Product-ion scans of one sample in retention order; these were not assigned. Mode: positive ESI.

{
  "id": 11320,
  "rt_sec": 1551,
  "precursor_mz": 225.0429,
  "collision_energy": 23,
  "masses": [88.9784,139.0395,176.8145,225.0432],
  "heights": [33,23,31,100]
}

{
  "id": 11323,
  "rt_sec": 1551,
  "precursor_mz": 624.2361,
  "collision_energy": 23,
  "masses": [69.5512,128.7625,133.3648,170.4696,580.3150],
  "heights": [85,83,94,93,100]
}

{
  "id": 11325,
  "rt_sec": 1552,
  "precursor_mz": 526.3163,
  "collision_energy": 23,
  "masses": [170.1217,209.2404,227.8292,228.9642,341.3309,367.1762],
  "heights": [56,47,57,100,52,48]
}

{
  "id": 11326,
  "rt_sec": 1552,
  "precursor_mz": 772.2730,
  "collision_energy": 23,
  "masses": [202.0892,242.8245,471.3482,700.2331],
  "heights": [100,51,51,56]
}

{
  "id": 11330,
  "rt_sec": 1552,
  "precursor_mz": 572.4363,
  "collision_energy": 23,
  "masses": [63.9600,74.3915,86.2364,86.2416,103.5074,105.1488,127.4773,144.1711,157.2140,158.7147,569.0676],
  "heights": [93,89,92,100,82,84,96,89,82,95,95]
}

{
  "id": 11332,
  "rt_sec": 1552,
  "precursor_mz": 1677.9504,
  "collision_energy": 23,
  "masses": [202.0892,227.8015,399.3324,624.5211,1062.6467,1087.6541],
  "heights": [100,54,58,64,63,69]
}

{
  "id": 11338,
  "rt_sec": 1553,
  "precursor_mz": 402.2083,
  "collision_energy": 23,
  "masses": [67.9719,88.9783,174.9634,204.0261],
  "heights": [55,100,54,61]
}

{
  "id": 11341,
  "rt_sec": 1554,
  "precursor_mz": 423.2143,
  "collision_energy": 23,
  "masses": [54.9933,162.7991,299.7878,317.8037,346.9687,347.9551,396.4102,423.2141],
  "heights": [6,7,7,8,6,5,7,100]
}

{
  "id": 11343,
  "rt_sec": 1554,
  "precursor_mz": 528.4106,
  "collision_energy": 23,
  "masses": [88.7955,98.9914,101.1375,104.2477,104.4010,115.8143,116.6781,143.4713,166.3076,202.0894],
  "heights": [53,59,52,56,45,47,44,51,51,100]
}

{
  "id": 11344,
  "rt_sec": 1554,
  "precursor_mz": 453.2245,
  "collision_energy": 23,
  "masses": [57.9872,165.9900,201.0286,245.7654,453.2249],
  "heights": [25,27,25,23,100]
}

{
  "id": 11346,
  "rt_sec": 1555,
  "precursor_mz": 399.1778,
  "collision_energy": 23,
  "masses": [88.9780,100.0564,147.1761,228.9653,241.2716,339.3990,350.0699,366.0703,399.1775],
  "heights": [3,3,3,4,2,3,2,2,100]
}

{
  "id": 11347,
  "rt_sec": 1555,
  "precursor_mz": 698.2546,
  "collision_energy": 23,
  "masses": [80.8777,123.9047,228.9604,263.0357,369.1227],
  "heights": [49,49,75,55,100]
}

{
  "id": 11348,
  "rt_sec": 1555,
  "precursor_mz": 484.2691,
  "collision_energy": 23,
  "masses": [64.9121,73.0366,176.9428,202.0894,262.9423,418.9865,484.2758],
  "heights": [28,29,31,68,28,35,100]
}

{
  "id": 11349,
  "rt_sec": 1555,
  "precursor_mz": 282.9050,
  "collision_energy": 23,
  "masses": [54.0315,55.9725,56.0417,72.0837,75.8844,100.9798,150.0632,202.0893,228.9686],
  "heights": [48,44,44,47,45,49,46,97,100]
}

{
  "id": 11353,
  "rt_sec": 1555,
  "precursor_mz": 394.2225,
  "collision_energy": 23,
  "masses": [65.0497,72.9218,98.8982,103.9701,168.9212,202.0892,228.9666,234.8970],
  "heights": [53,54,54,50,50,100,54,53]
}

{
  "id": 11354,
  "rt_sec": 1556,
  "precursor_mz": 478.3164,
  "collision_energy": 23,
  "masses": [80.0798,98.0298,111.0131,172.0963,202.0894,228.9652,288.2231],
  "heights": [55,55,53,54,100,65,58]
}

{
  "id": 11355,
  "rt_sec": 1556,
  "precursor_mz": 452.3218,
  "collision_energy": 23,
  "masses": [55.9394,76.0795,90.0955,344.9828],
  "heights": [92,98,84,100]
}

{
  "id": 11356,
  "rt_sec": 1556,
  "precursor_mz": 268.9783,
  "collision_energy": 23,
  "masses": [60.4101,75.6059,89.6801,92.1466,98.6193,149.8370,157.5876,162.4397,164.1378,165.0424,210.6706,242.5725],
  "heights": [100,89,85,76,88,79,78,83,79,84,87,87]
}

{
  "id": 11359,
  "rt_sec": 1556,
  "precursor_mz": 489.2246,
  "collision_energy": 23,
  "masses": [67.0075,81.8924,270.7774,365.0352,403.8200,407.6920,408.8572,441.5132,472.9502,489.2247],
  "heights": [5,5,5,5,5,5,6,5,5,100]
}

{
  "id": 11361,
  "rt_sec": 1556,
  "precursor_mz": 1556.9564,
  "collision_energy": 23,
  "masses": [160.0994,165.3586,178.0792,178.8118,199.2617,228.9657,330.4752,358.6593,683.1025,752.5741,1413.3965],
  "heights": [21,19,21,20,18,100,23,26,23,29,31]
}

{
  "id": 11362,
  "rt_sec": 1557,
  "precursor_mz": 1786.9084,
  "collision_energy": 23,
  "masses": [174.4020,202.0894,252.1301,293.2602,338.1444,459.2200,464.2526,539.2264,864.0541,865.3190,906.3253,942.0342,967.1752,1335.4813,1372.9370],
  "heights": [54,100,60,62,67,55,61,69,61,58,74,59,55,61,64]
}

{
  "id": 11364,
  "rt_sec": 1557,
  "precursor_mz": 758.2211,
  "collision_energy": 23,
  "masses": [101.9889,149.0451,196.1639,202.0892,221.0849,225.0430,239.0951,281.0503,295.1037,299.0616,341.0171,355.0696,359.0278,415.0368,429.0890,443.0648,493.5519,493.7750,503.1072,638.9354],
  "heights": [4,12,4,8,17,11,14,30,7,100,9,36,27,35,55,5,5,5,48,5]
}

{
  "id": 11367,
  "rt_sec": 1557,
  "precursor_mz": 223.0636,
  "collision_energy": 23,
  "masses": [62.9907,118.9999,123.1658,124.9234,153.0608,223.0634],
  "heights": [18,18,16,14,17,100]
}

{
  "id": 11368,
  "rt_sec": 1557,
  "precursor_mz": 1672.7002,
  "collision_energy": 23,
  "masses": [341.9821,342.1710,543.5790,646.1420,693.9830],
  "heights": [69,68,66,100,73]
}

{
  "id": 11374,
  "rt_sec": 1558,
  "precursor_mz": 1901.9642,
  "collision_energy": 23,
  "masses": [202.0774,213.7596,321.1808,579.9181,696.7390,735.7529,959.7090,1521.6168,1745.0009],
  "heights": [100,20,17,22,26,22,19,26,21]
}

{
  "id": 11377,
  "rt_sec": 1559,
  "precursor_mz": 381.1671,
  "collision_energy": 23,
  "masses": [57.9357,63.0268,67.8960,68.8919,101.8814,202.0781,228.9619,321.3404,381.1678],
  "heights": [9,10,9,8,7,66,35,9,100]
}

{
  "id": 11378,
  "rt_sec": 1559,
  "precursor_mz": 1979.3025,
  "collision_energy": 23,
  "masses": [174.3579,202.0782,203.0824,312.2156,354.1290,587.0372,922.5486,927.4494,1068.3333,1315.4288,1319.2646,1375.2261,1450.4114,1471.2926,1849.1344],
  "heights": [24,100,32,24,23,25,28,25,30,30,31,24,28,24,28]
}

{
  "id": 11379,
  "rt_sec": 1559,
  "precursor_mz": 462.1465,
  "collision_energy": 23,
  "masses": [88.9792,178.0857,202.0777,219.7825,385.3715],
  "heights": [19,26,100,22,20]
}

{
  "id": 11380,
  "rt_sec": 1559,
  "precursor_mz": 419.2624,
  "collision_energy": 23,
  "masses": [62.9126,202.0776,289.3226,351.9857,387.8307],
  "heights": [22,100,15,16,16]
}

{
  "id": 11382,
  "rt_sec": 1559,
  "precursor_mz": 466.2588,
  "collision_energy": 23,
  "masses": [59.7942,77.8542,79.2606,95.3487,202.0780,245.7617,339.0698],
  "heights": [22,26,25,21,100,24,22]
}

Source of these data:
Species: Homo sapiens
Instrument: Thermo Orbitrap Exploris 240
Run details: strain: HFF-hTERT fibroblasts; material: cultured fibroblast cells; time: 24 hours post infection; treatment: mock infection; sample source: Primary human fibroblast cells (HFF); infection status: Uninfected
Project: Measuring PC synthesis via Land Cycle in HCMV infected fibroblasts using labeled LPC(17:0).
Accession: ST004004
